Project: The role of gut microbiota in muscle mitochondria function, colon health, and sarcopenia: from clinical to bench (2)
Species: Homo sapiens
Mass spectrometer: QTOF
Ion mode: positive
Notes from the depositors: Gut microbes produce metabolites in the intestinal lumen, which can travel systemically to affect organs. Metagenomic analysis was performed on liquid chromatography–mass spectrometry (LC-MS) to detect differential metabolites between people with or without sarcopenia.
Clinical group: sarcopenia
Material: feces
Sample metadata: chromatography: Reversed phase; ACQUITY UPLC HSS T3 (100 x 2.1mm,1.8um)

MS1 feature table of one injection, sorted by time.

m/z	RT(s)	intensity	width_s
334.176	134	4.2e2	5
274.176	134	4.0e2	4
331.950	134	2.9e2	4
209.079	134	2.8e2	4
239.175	134	5.9e2	2
171.040	135	1.3e3	3
227.078	135	7.2e2	3
346.197	135	6.9e2	3
288.191	135	6.4e2	3
204.077	135	5.3e2	4
283.042	135	4.8e2	2
258.111	135	4.4e2	2
197.080	135	3.7e2	8
324.190	135	3.6e2	4
310.174	135	3.6e2	2
112.075	135	3.5e2	2
239.090	135	3.1e2	4
207.111	135	8.9e2	4
126.091	135	7.9e2	3
236.102	135	5.4e2	4
218.118	135	3.5e2	4
297.155	136	9.2e2	4
285.155	136	5.4e2	11
334.196	136	6.5e2	3
122.964	136	6.4e2	69
415.290	136	4.7e2	2
162.055	136	4.1e2	3
235.143	136	3.3e2	3
251.138	137	8.1e2	21
395.261	137	6.0e2	2
246.113	137	4.4e2	11
240.134	137	4.3e2	3
259.176	138	1.1e3	3
238.107	138	9.2e2	4
68.994	138	6.0e2	77
259.201	138	5.6e2	3
290.124	138	4.4e2	5
304.157	138	4.0e2	9
314.207	138	4.0e2	2
282.180	138	3.9e2	7
